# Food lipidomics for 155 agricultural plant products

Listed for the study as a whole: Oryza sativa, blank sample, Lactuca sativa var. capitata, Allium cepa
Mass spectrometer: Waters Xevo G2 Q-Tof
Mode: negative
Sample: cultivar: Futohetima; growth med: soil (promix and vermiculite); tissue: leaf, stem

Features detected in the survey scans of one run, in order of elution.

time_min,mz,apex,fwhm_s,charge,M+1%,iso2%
3.42,159.976,2.2e2,5,-,-,-
3.44,876.605,2.2e2,2,-,-,-
3.45,817.474,6.9e2,4,-,-,-
3.45,832.496,4.8e2,3,-,-,-
3.45,909.550,4.2e2,2,-,-,-
3.45,980.571,2.5e2,2,-,-,-
3.45,904.587,2.0e2,3,-,-,-
3.45,984.576,3.2e2,1,-,-,-
3.45,124.055,2.4e2,3,-,-,-
3.45,772.521,2.3e2,6,-,-,-
3.46,805.476,4.2e2,2,-,-,-
3.46,947.545,3.7e2,2,-,-,-
3.46,742.479,2.7e2,2,-,-,-
3.46,160.047,2.3e2,2,-,-,-
3.46,693.451,4.6e2,10,-,-,-
3.46,809.522,4.0e2,3,-,-,-
3.46,888.578,2.1e2,3,-,-,-
3.46,221.840,5.2e2,2,-,-,-
3.46,672.464,4.1e2,1,-,-,-
3.46,849.557,2.2e2,1,-,-,-
3.46,134.895,2.0e2,3,-,-,-
3.47,144.884,2.5e2,32,-,-,-
3.47,142.882,2.4e2,2,-,-,-
3.47,747.503,2.2e2,4,-,-,-
3.47,150.066,2.1e2,2,-,-,-
3.47,720.470,6.8e2,3,-,-,-
3.47,670.455,6.1e2,3,-,-,-
3.47,671.469,5.5e2,6,-,-,-
3.47,684.509,4.4e2,2,-,-,-
3.47,860.562,2.7e2,5,-,-,-
3.47,136.052,2.4e2,2,-,-,-
3.48,898.138,4.6e2,2,-,-,-
3.48,613.931,3.2e2,1,-,-,-
3.48,568.429,3.0e2,2,-,-,-
3.48,148.047,2.5e2,3,-,-,-
3.49,835.542,4.4e2,3,-,-,-
3.49,796.526,3.1e2,7,-,-,-
3.51,862.584,5.7e2,7,1,34,-
3.62,180.840,4.1e2,27,-,-,-
3.65,772.511,7.5e2,8,-,-,-
3.65,762.506,5.1e2,10,-,-,-
3.68,890.544,3.0e2,13,-,-,-
3.68,322.721,2.4e2,16,-,-,-
3.74,669.444,4.5e2,17,-,-,-
3.76,764.527,3.5e2,17,-,-,-
3.76,814.507,2.5e2,13,-,-,-
3.80,777.543,5.5e2,25,-,-,-
3.80,1482.005,2.4e2,10,-,-,-
3.83,1514.036,6.8e2,9,1,71,-
3.86,807.529,6.6e2,10,-,-,-
3.89,757.499,7.4e2,10,-,-,-
3.89,848.533,3.4e2,14,-,-,-
3.93,1443.043,6.1e2,14,-,-,-
3.93,771.523,5.5e2,14,-,-,-
3.93,847.542,5.4e2,14,-,-,-
3.93,137.010,2.2e2,29,-,-,-
3.96,851.544,3.0e2,12,-,-,-
4.00,1504.056,6.0e2,15,-,-,-
4.00,1012.615,2.0e2,20,-,-,-
4.03,772.527,5.2e2,14,-,-,-
4.03,766.542,3.4e2,16,-,-,-
4.03,889.385,2.7e2,8,-,-,-
4.06,848.449,6.8e2,8,-,-,-
4.06,180.836,3.9e2,12,-,-,-
4.06,669.458,2.0e2,23,-,-,-
4.10,120.057,2.0e2,12,-,-,-
4.13,776.537,6.6e2,9,-,-,-
4.13,820.552,4.4e2,8,-,-,-
4.13,817.543,3.0e2,15,-,-,-
4.16,737.520,4.5e2,14,-,-,-
4.17,854.557,5.3e2,9,-,-,-
4.17,1440.029,3.2e2,6,-,-,-
4.17,144.882,3.0e2,17,-,-,-
4.21,158.976,5.5e2,21,-,-,-
4.24,1490.048,5.1e2,8,-,-,-
4.24,1510.083,5.0e2,8,-,-,-
4.24,790.557,4.1e2,8,-,-,-
4.24,1543.086,3.8e2,10,-,-,-
4.24,875.559,2.5e2,12,-,-,-
4.24,322.714,2.2e2,13,-,-,-
4.27,774.537,5.3e2,6,-,-,-
4.27,1529.098,4.4e2,8,-,-,-
4.27,725.510,3.3e2,11,-,-,-
4.27,299.200,3.2e2,12,-,-,-
4.27,1531.065,2.6e2,8,-,-,-
4.31,1503.064,6.6e2,12,-,-,-
4.31,560.481,5.5e2,6,-,-,-
4.31,965.628,4.4e2,5,-,-,-
4.33,845.575,3.5e2,9,-,-,-
4.34,968.509,5.8e2,4,-,-,-
4.36,866.581,7.5e2,8,-,-,-
4.38,1524.097,7.5e2,9,-,-,-
4.38,142.879,2.9e2,12,-,-,-
4.40,768.557,6.3e2,6,-,-,-
4.43,856.603,4.8e2,11,-,-,-
4.46,688.506,7.0e2,6,-,-,-
4.47,983.510,7.3e2,7,-,-,-
4.47,1093.398,4.2e2,6,-,-,-
4.47,1049.549,2.3e2,8,-,-,-
4.49,996.543,7.2e2,7,-,-,-
4.49,199.803,6.1e2,6,-,-,-
4.49,1053.561,2.9e2,6,-,-,-
4.51,195.811,7.7e2,7,-,-,-
4.51,1096.396,6.0e2,6,-,-,-
4.51,1031.512,2.6e2,7,-,-,-
4.53,1004.530,6.5e2,6,-,-,-
4.53,999.529,4.0e2,6,-,-,-
4.53,1057.555,3.4e2,5,-,-,-
4.53,322.715,2.6e2,6,-,-,-
4.55,1021.527,7.2e2,9,-,-,-
4.55,1015.534,5.6e2,7,-,-,-
4.55,1016.551,3.9e2,7,-,-,-
4.55,1063.511,2.6e2,3,-,-,-
4.55,1025.557,2.2e2,6,-,-,-
4.56,815.545,6.5e2,4,-,-,-
4.56,100.932,5.3e2,6,-,-,-
4.56,740.526,5.0e2,6,-,-,-
4.56,687.506,4.7e2,9,-,-,-
4.56,923.641,3.7e2,6,-,-,-
4.56,716.519,3.7e2,4,-,-,-
4.56,134.035,2.5e2,10,-,-,-
4.58,669.453,4.1e2,12,-,-,-
4.58,747.533,2.4e2,6,-,-,-
4.59,922.649,7.7e2,6,-,-,-
4.59,671.468,3.7e2,15,-,-,-
4.59,780.558,2.6e2,5,-,-,-
4.59,1591.155,2.5e2,3,-,-,-
4.62,965.654,3.8e2,4,-,-,-
4.62,136.051,2.9e2,5,-,-,-
4.62,697.496,2.3e2,8,-,-,-
4.64,1528.138,5.4e2,6,-,-,-
4.64,659.489,2.4e2,4,-,-,-
4.67,822.564,5.0e2,8,-,-,-
4.67,699.491,2.7e2,6,-,-,-
4.67,865.605,2.5e2,6,-,-,-
4.68,800.548,6.2e2,13,-,-,-
4.68,779.568,4.2e2,8,-,-,-
4.68,792.553,3.7e2,5,-,-,-
4.68,969.528,3.7e2,4,-,-,-
4.68,1549.124,2.1e2,7,-,-,-
4.68,815.593,3.1e2,7,-,-,-
4.68,144.884,2.7e2,10,-,-,-
4.68,858.606,2.3e2,4,-,-,-
4.69,818.595,7.8e2,10,-,-,-
4.69,693.446,4.7e2,8,-,-,-
4.69,898.588,3.5e2,3,1,58,-
4.69,903.547,2.4e2,3,-,-,-
4.70,848.582,6.1e2,9,-,-,-
4.70,840.591,4.6e2,5,-,-,-
4.70,821.566,4.2e2,3,-,-,-
4.70,742.619,3.7e2,8,-,-,-
4.70,944.564,2.2e2,6,1,72,-
4.70,873.594,2.1e2,6,-,-,-
4.71,839.588,5.2e2,7,-,-,-
4.75,1018.530,6.9e2,5,-,-,-
4.75,1004.542,6.6e2,5,-,-,-
4.75,1003.475,5.8e2,5,-,-,-
4.75,975.538,3.8e2,5,-,-,-
4.75,954.672,3.2e2,7,-,-,-
4.75,320.714,2.6e2,9,-,-,-
4.77,1010.547,5.6e2,7,-,-,-
4.77,1003.537,5.0e2,6,-,-,-
4.77,1020.516,3.4e2,7,-,-,-
4.77,134.035,3.0e2,10,-,-,-
4.77,1029.523,2.3e2,7,-,-,-
4.79,1009.529,6.3e2,7,-,-,-
4.79,199.807,3.1e2,6,-,-,-
4.79,123.056,2.7e2,11,-,-,-
4.79,872.586,2.5e2,7,-,-,-
4.81,827.592,7.9e2,6,-,-,-
4.81,931.487,2.2e2,4,-,-,-
4.82,1590.255,5.4e2,4,-,-,-
4.82,804.582,4.7e2,6,-,-,-
4.82,824.538,3.0e2,4,-,-,-
4.82,942.561,2.2e2,5,-,-,-
4.83,802.558,7.0e2,6,-,-,-
4.83,912.611,6.1e2,4,-,-,-
4.83,930.649,3.7e2,6,-,-,-
4.84,854.615,6.5e2,6,-,-,-
4.84,904.660,3.7e2,6,-,-,-
4.84,794.586,2.0e2,4,-,-,-
4.85,817.565,5.6e2,5,-,-,-
4.85,896.561,3.3e2,5,-,-,-
4.86,913.608,4.7e2,5,-,-,-
4.86,826.558,4.7e2,7,-,-,-
4.86,796.564,3.8e2,4,-,-,-
4.86,898.675,3.1e2,7,-,-,-
4.87,841.579,7.7e2,6,-,-,-
4.87,695.469,4.3e2,2,-,-,-
4.87,1009.564,2.4e2,3,-,-,-
4.87,142.883,2.2e2,8,-,-,-
4.88,693.451,4.0e2,4,-,-,-
4.88,819.527,3.2e2,3,-,-,-
4.88,571.470,6.9e2,4,-,-,-
4.88,824.557,4.4e2,2,-,-,-
4.88,848.578,4.1e2,2,-,-,-
4.88,691.445,3.1e2,2,-,-,-
4.88,870.591,2.1e2,8,-,-,-
4.89,858.606,7.1e2,10,-,-,-
4.89,816.567,4.5e2,4,-,-,-
